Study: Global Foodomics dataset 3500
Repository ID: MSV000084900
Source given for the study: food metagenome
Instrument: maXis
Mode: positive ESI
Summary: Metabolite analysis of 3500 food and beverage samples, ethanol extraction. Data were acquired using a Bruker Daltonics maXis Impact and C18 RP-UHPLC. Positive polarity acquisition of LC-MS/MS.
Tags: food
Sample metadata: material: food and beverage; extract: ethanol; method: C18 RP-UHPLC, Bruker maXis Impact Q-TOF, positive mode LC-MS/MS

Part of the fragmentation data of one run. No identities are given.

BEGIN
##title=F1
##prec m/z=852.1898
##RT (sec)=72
No., Product m/z, Intensity
1, 72.0809, 53
2, 132.1008, 74
3, 229.1534, 223
4, 231.1704, 999
5, 622.0300, 679
6, 623.0347, 202
END

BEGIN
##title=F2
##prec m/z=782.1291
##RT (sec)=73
No., Product m/z, Intensity
1, 144.0806, 999
2, 145.0838, 100
3, 161.1078, 206
4, 622.0289, 232
5, 623.0307, 43
END

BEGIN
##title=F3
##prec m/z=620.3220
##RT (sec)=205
No., Product m/z, Intensity
1, 141.1032, 60
2, 156.0774, 55
3, 169.0975, 70
4, 289.9421, 79
5, 331.9526, 98
6, 351.9589, 64
7, 353.9565, 45
8, 393.9707, 208
9, 395.9651, 64
10, 413.9780, 121
11, 415.9732, 121
12, 455.9884, 195
13, 475.9932, 198
14, 477.9877, 327
15, 487.7530, 44
16, 540.0056, 999
17, 541.0093, 122
18, 558.0165, 347
END

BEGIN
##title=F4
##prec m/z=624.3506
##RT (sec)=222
No., Product m/z, Intensity
1, 477.9892, 47
2, 540.0059, 108
3, 622.0291, 999
END

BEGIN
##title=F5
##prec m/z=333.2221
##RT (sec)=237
No., Product m/z, Intensity
1, 83.0606, 47
2, 86.0966, 349
3, 110.0715, 999
4, 111.0753, 46
5, 138.0678, 51
6, 157.1324, 176
7, 164.1204, 116
8, 166.0610, 463
9, 178.1348, 148
10, 209.1404, 555
11, 210.1417, 51
12, 211.1408, 46
13, 223.1552, 190
14, 234.1228, 181
15, 237.1338, 190
16, 251.1512, 333
17, 252.1545, 66
18, 331.2088, 52
END

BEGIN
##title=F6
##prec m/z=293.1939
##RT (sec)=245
No., Product m/z, Intensity
1, 72.0813, 252
2, 137.0433, 49
3, 157.0493, 58
4, 175.0650, 91
5, 189.0802, 100
6, 193.0760, 84
7, 193.1219, 75
8, 194.0847, 98
9, 202.1272, 120
10, 207.0904, 123
11, 212.0962, 416
12, 213.0993, 48
13, 230.1065, 999
14, 231.1112, 115
15, 239.1068, 50
16, 248.1174, 809
17, 249.1167, 111
18, 257.1193, 131
END

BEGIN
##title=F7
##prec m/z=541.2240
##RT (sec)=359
No., Product m/z, Intensity
1, 124.9982, 53
2, 131.0848, 47
3, 184.0737, 999
4, 185.0738, 75
5, 219.1357, 51
6, 481.2028, 120
7, 541.2303, 118
END

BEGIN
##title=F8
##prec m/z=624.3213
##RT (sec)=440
No., Product m/z, Intensity
1, 283.0195, 74
2, 341.3059, 63
3, 443.2540, 47
4, 540.0070, 103
5, 622.0300, 999
END

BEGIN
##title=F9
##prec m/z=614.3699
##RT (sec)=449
No., Product m/z, Intensity
1, 110.0586, 42
2, 122.0576, 82
3, 140.0710, 172
4, 158.0812, 327
5, 176.0923, 176
6, 184.0739, 75
7, 220.0370, 71
8, 276.0632, 48
9, 294.0751, 80
10, 341.3058, 999
11, 342.3095, 258
12, 542.3242, 78
13, 560.3342, 187
14, 561.3386, 78
END

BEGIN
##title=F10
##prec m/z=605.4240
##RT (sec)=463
No., Product m/z, Intensity
1, 184.0737, 629
2, 185.0753, 37
3, 487.2812, 35
4, 546.3574, 34
5, 605.4261, 999
END

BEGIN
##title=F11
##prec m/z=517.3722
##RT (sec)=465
No., Product m/z, Intensity
1, 184.0745, 111
2, 515.3837, 93
3, 517.3710, 999
END

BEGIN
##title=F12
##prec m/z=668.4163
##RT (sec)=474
No., Product m/z, Intensity
1, 137.0607, 144
2, 184.0719, 223
3, 341.3087, 72
4, 351.2559, 45
5, 395.3202, 47
6, 477.3583, 999
7, 478.3604, 384
END

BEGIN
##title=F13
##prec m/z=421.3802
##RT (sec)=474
No., Product m/z, Intensity
1, 144.0821, 19
2, 307.3131, 27
3, 333.2873, 44
4, 335.3436, 117
5, 336.3484, 31
6, 406.3035, 16
7, 421.3798, 999
END

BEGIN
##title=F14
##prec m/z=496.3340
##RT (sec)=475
No., Product m/z, Intensity
1, 184.0747, 102
2, 336.3310, 45
3, 355.3214, 89
4, 363.3378, 129
5, 496.3301, 999
END

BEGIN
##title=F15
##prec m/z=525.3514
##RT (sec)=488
No., Product m/z, Intensity
1, 184.0727, 86
2, 525.3529, 999
END

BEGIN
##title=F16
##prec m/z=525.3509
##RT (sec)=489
No., Product m/z, Intensity
1, 184.0757, 81
2, 525.3510, 999
END

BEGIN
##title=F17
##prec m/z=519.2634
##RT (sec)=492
No., Product m/z, Intensity
1, 184.0743, 89
2, 273.1816, 29
3, 305.2949, 176
4, 306.2946, 22
5, 363.1789, 21
6, 519.2630, 999
END

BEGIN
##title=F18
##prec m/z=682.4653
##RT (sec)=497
No., Product m/z, Intensity
1, 137.0596, 62
2, 184.0736, 999
3, 185.0767, 112
4, 239.1338, 57
5, 341.3032, 55
6, 477.3581, 392
7, 650.4347, 72
8, 680.4531, 71
END

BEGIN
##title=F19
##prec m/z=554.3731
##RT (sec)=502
No., Product m/z, Intensity
1, 135.0027, 21
2, 184.0709, 18
3, 299.1979, 137
4, 300.1992, 23
5, 554.3733, 999
END

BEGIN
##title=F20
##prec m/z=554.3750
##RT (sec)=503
No., Product m/z, Intensity
1, 184.0725, 10
2, 283.2680, 10
3, 340.3220, 25
4, 554.3745, 999
END

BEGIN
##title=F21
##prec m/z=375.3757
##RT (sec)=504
No., Product m/z, Intensity
1, 123.0911, 58
2, 290.2728, 67
3, 305.2963, 690
4, 306.3003, 125
5, 375.3745, 999
END

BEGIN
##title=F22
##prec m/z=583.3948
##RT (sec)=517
No., Product m/z, Intensity
1, 583.3940, 999
END

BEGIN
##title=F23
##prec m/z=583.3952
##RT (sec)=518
No., Product m/z, Intensity
1, 389.2534, 6
2, 583.3942, 999
END

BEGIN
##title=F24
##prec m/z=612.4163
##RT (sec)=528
No., Product m/z, Intensity
1, 128.9556, 24
2, 184.0758, 27
3, 612.4144, 999
END

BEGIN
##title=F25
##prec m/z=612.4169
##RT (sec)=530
No., Product m/z, Intensity
1, 612.4149, 999
END

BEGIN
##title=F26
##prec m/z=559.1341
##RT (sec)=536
No., Product m/z, Intensity
1, 559.1335, 999
2, 559.4404, 22
END

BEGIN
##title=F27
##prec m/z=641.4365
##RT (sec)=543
No., Product m/z, Intensity
1, 184.0749, 12
2, 641.4372, 999
END

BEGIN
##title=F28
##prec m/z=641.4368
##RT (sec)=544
No., Product m/z, Intensity
1, 641.3250, 7
2, 641.4373, 999
3, 641.6738, 6
4, 641.8146, 8
END

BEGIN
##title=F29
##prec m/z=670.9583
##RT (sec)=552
No., Product m/z, Intensity
1, 184.0739, 123
2, 670.9598, 999
END

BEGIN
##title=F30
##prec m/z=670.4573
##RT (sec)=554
No., Product m/z, Intensity
1, 184.0737, 29
2, 670.4579, 999
END

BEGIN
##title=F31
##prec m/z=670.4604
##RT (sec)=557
No., Product m/z, Intensity
1, 184.0792, 12
2, 670.4588, 999
END

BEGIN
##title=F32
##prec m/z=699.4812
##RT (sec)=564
No., Product m/z, Intensity
1, 699.4805, 999
END

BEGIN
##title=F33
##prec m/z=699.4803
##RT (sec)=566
No., Product m/z, Intensity
1, 184.0747, 33
2, 699.4789, 999
END

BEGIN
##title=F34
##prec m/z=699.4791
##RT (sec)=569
No., Product m/z, Intensity
1, 184.0740, 19
2, 699.4798, 999
END

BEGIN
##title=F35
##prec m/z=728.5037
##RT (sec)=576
No., Product m/z, Intensity
1, 184.0733, 332
2, 589.4904, 58
3, 728.5013, 999
END

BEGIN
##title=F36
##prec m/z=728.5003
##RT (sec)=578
No., Product m/z, Intensity
1, 184.0734, 75
2, 337.2755, 12
3, 728.5004, 999
END

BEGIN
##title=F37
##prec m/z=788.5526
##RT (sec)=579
No., Product m/z, Intensity
1, 125.0000, 45
2, 146.9819, 107
3, 184.0738, 999
4, 185.0774, 60
5, 605.5529, 120
6, 733.5158, 168
7, 734.5139, 41
8, 788.5483, 64
END

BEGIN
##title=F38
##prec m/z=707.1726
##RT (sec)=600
No., Product m/z, Intensity
1, 200.9548, 22
2, 707.1702, 999
END

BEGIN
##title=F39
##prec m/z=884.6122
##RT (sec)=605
No., Product m/z, Intensity
1, 184.0720, 60
2, 305.9780, 34
3, 881.7634, 37
4, 884.6142, 999
END

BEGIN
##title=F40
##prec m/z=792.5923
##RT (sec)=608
No., Product m/z, Intensity
1, 86.0963, 81
2, 146.9814, 413
3, 184.0739, 999
4, 185.0813, 69
5, 307.2997, 67
6, 588.5497, 71
7, 605.5533, 95
8, 609.5183, 92
9, 611.4622, 279
10, 612.4728, 95
11, 613.4810, 102
12, 733.5233, 271
13, 734.5195, 121
14, 735.4583, 126
15, 735.5327, 70
16, 736.4677, 76
17, 737.4718, 77
18, 792.5920, 301
END

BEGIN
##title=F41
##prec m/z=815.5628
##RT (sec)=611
No., Product m/z, Intensity
1, 184.0736, 999
2, 185.0779, 67
3, 812.5475, 67
4, 815.5598, 492
END

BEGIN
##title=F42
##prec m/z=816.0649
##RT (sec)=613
No., Product m/z, Intensity
1, 184.0744, 999
2, 185.0772, 85
3, 759.5406, 49
4, 812.5371, 42
5, 813.5505, 41
6, 814.5441, 44
7, 816.0663, 822
END

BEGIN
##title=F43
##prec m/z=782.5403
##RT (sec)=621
No., Product m/z, Intensity
1, 125.0001, 69
2, 146.9822, 162
3, 164.0136, 72
4, 184.0738, 999
5, 598.5537, 65
6, 623.5123, 60
7, 625.5184, 79
8, 639.4905, 52
9, 641.5195, 149
10, 642.5187, 66
11, 721.5104, 121
12, 722.5010, 60
13, 722.5435, 57
14, 764.5388, 80
15, 779.5416, 56
16, 780.5358, 68
17, 780.5919, 119
18, 782.5505, 56
END

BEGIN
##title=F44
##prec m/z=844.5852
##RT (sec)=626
No., Product m/z, Intensity
1, 184.0764, 104
2, 844.5832, 999
END

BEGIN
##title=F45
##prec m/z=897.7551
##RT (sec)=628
No., Product m/z, Intensity
1, 226.9512, 72
2, 305.9789, 55
3, 615.4985, 64
4, 623.5015, 52
5, 894.5623, 55
6, 895.7299, 170
7, 897.7568, 999
END

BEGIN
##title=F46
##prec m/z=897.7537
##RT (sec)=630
No., Product m/z, Intensity
1, 226.9508, 49
2, 762.4910, 47
3, 894.5611, 79
4, 895.7348, 257
5, 897.7585, 999
END

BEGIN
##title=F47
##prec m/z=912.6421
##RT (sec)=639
No., Product m/z, Intensity
1, 771.6744, 37
2, 912.6420, 999
END

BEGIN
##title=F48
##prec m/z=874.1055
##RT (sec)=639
No., Product m/z, Intensity
1, 226.9516, 135
2, 295.2227, 103
3, 575.5050, 220
4, 589.4998, 77
5, 603.5327, 198
6, 604.5492, 78
7, 870.7221, 112
8, 871.7413, 999
9, 874.1049, 971
END

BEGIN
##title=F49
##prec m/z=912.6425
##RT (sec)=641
No., Product m/z, Intensity
1, 771.6421, 18
2, 912.6437, 999
END

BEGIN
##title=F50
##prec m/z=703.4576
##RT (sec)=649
No., Product m/z, Intensity
1, 200.9517, 58
2, 226.9499, 51
3, 701.5302, 42
4, 703.4578, 999
END

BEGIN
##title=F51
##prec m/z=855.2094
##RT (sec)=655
No., Product m/z, Intensity
1, 216.9219, 27
2, 226.9512, 39
3, 299.0617, 29
4, 355.0702, 53
5, 356.0709, 31
6, 357.0724, 30
7, 360.0332, 23
8, 797.6621, 32
9, 853.5959, 29
10, 855.2077, 999
END

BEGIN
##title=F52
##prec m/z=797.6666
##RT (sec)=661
No., Product m/z, Intensity
1, 184.0733, 211
2, 515.4107, 33
3, 519.4299, 29
4, 521.4646, 35
5, 541.4272, 52
6, 543.4379, 34
7, 547.4946, 28
8, 795.5371, 29
9, 797.6654, 999
END

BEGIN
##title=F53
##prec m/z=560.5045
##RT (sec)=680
No., Product m/z, Intensity
1, 158.9674, 40
2, 560.5048, 999
END

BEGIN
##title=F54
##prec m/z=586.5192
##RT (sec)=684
No., Product m/z, Intensity
1, 226.9519, 50
2, 586.5189, 999
END

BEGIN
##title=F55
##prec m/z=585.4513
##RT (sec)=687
No., Product m/z, Intensity
1, 529.3845, 74
2, 530.3916, 29
3, 585.4515, 999
END

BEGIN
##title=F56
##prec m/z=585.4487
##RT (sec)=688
No., Product m/z, Intensity
1, 158.9663, 46
2, 585.4496, 999
END

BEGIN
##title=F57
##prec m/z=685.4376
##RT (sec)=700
No., Product m/z, Intensity
1, 685.3206, 9
2, 685.4377, 999
3, 685.6205, 5
END

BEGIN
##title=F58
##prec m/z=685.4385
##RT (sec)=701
No., Product m/z, Intensity
1, 685.4376, 999
END

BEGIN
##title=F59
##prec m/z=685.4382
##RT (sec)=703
No., Product m/z, Intensity
1, 685.4384, 999
END

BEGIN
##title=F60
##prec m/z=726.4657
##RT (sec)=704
No., Product m/z, Intensity
1, 685.4383, 999
2, 686.4417, 487
3, 687.4441, 112
END

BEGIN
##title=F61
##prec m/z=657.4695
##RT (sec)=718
No., Product m/z, Intensity
1, 588.5311, 234
2, 589.4807, 999
3, 590.4848, 583
4, 591.4869, 115
END

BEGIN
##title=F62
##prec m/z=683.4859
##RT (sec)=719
No., Product m/z, Intensity
1, 615.4985, 999
2, 616.5011, 489
3, 617.5024, 96
END

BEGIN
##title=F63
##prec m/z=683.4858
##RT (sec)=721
No., Product m/z, Intensity
1, 248.9049, 40
2, 615.4989, 999
3, 616.5005, 466
4, 617.5103, 162
END

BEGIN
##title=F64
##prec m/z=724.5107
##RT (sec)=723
No., Product m/z, Intensity
1, 588.5344, 999
2, 589.5345, 365
3, 685.4387, 111
4, 686.4452, 56
END

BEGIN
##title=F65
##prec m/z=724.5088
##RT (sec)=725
No., Product m/z, Intensity
1, 588.5346, 999
2, 589.5386, 374
3, 590.5423, 80
4, 685.4372, 167
5, 686.4515, 76
END

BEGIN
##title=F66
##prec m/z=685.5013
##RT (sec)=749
No., Product m/z, Intensity
1, 90.9756, 48
2, 368.9532, 54
3, 617.5126, 999
4, 617.5865, 57
5, 618.5146, 465
6, 619.5212, 88
END

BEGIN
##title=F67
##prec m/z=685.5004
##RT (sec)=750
No., Product m/z, Intensity
1, 90.9775, 60
2, 617.5144, 999
3, 618.5147, 395
4, 619.5223, 95
END

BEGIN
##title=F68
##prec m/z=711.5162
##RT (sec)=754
No., Product m/z, Intensity
1, 90.9749, 56
2, 643.5289, 999
3, 644.5319, 449
4, 645.5336, 137
END

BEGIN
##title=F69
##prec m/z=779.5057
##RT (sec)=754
No., Product m/z, Intensity
1, 158.9628, 53
2, 643.5297, 999
3, 644.5294, 500
4, 645.5350, 106
END

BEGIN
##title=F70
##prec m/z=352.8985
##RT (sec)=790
No., Product m/z, Intensity
1, 124.0866, 202
2, 148.0863, 540
3, 149.0927, 46
4, 230.1403, 999
5, 231.1425, 172
6, 254.1391, 89
7, 270.0615, 42
END

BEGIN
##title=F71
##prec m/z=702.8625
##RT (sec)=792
No., Product m/z, Intensity
1, 90.9747, 90
2, 158.9656, 237
3, 226.9510, 999
4, 227.9560, 49
5, 236.9080, 48
6, 362.9247, 107
7, 430.9080, 66
END
